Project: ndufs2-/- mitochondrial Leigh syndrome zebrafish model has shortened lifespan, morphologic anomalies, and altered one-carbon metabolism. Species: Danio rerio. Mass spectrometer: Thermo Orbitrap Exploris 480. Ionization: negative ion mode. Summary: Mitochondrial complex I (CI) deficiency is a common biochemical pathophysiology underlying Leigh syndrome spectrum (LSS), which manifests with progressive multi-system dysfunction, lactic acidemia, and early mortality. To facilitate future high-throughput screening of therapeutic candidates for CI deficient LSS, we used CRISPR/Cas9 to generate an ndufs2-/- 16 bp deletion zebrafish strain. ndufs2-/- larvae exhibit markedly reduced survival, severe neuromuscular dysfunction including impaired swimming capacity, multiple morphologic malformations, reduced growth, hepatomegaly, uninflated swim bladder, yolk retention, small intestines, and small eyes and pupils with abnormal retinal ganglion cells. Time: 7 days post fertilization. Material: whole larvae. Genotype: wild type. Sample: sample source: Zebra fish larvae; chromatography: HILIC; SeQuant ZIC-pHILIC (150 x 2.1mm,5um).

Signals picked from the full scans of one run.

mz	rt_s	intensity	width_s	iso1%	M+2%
325.191	63	3.9e5	20	-	-
446.259	65	1.1e6	17	-	-
594.376	65	9.9e5	14	-	-
269.213	65	9.6e5	29	-	-
424.217	65	9.2e5	14	-	-
867.541	65	8.4e5	16	-	-
764.489	65	7.4e5	19	-	-
621.402	65	7.1e5	23	-	-
732.484	65	6.9e5	16	-	-
792.520	65	5.5e5	20	-	-
773.547	65	5.4e5	22	-	-
288.128	65	3.8e5	12	-	-
580.365	66	1.6e6	22	90	-
227.202	66	1.3e6	26	-	-
290.144	66	1.1e6	13	-	-
787.534	66	9.8e5	22	-	-
98.395	66	8.5e5	23	-	-
328.160	66	8.2e5	14	-	-
460.764	66	7.0e5	14	-	-
325.203	66	5.5e5	16	-	-
619.890	66	5.4e5	12	-	-
372.186	66	5.1e5	22	-	-
390.233	66	4.1e5	9	-	-
374.201	67	2.0e6	16	24	-
328.123	67	1.9e6	12	-	-
342.138	67	1.7e6	11	-	-
199.171	67	1.6e6	13	-	-
304.159	67	1.2e6	10	-	-
239.093	67	8.1e5	10	-	-
843.541	67	8.1e5	19	75	-
376.217	67	7.6e5	20	-	-
352.159	67	7.2e5	13	-	-
326.144	67	6.5e5	13	-	-
185.119	67	3.5e5	17	-	-
581.373	69	1.9e6	12	-	-
606.883	69	1.9e6	19	-	-
458.186	69	1.4e6	14	26	-
608.898	69	5.6e5	13	-	-
96.970	70	1.2e6	24	-	-
360.186	70	1.1e6	16	-	-
302.144	70	1.1e6	13	-	-
237.081	70	1.0e6	10	-	-
159.894	70	4.0e5	12	-	-
265.076	72	1.4e6	10	-	-
300.128	72	9.5e5	13	-	-
829.609	72	6.5e5	23	-	-
582.882	72	5.0e5	16	-	-
300.620	72	4.2e5	9	-	-
204.904	72	3.6e5	17	-	-
358.170	72	3.5e5	14	-	-
462.759	73	2.1e6	7	-	-
276.128	73	1.7e6	13	-	-
744.568	73	1.3e6	11	45	-
274.112	73	1.1e6	12	-	-
370.170	73	1.0e6	16	-	-
449.250	73	1.0e6	7	-	-
450.257	73	9.2e5	6	-	-
758.499	73	8.7e5	20	49	-
820.573	73	8.0e5	27	52	-
608.396	73	6.5e5	13	-	-
627.154	73	6.4e5	32	-	-
362.201	73	5.1e5	17	-	-
368.131	75	2.0e6	11	-	-
543.301	75	1.6e6	24	-	-
301.628	75	1.5e6	20	-	-
839.566	75	1.4e6	17	-	-
747.499	75	1.3e6	27	-	-
314.107	75	1.3e6	16	-	-
774.531	75	1.2e6	16	-	-
775.562	75	1.0e6	26	-	-
637.397	75	1.0e6	9	-	-
761.583	75	9.4e5	20	51	-
474.258	75	7.8e5	10	54	-
730.504	75	7.4e5	22	-	-
236.106	75	6.7e5	23	-	-
781.487	75	6.7e5	19	-	-
703.472	75	6.4e5	14	-	-
834.557	75	6.3e5	12	-	-
812.547	75	6.3e5	17	-	-
294.180	75	6.1e5	16	-	-
370.128	75	6.0e5	9	-	-
438.196	75	5.2e5	19	-	-
746.499	75	5.0e5	26	-	-
737.539	75	4.5e5	14	-	-
314.144	75	4.5e5	17	-	-
385.179	75	4.4e5	23	-	-
392.212	75	4.2e5	19	-	-
593.395	75	3.9e5	13	-	-
185.155	75	3.5e5	17	-	-
215.166	75	3.4e5	13	-	-
136.943	75	2.9e5	27	-	-
463.767	76	2.1e6	9	-	-
501.290	76	2.0e6	19	-	-
344.118	76	1.5e6	16	-	-
336.186	76	1.5e6	13	-	-
485.250	76	1.2e6	13	-	-
476.273	76	1.0e6	14	-	-
193.054	76	8.9e5	7	-	-
720.471	76	6.0e5	13	-	-
473.250	76	5.7e5	16	-	-
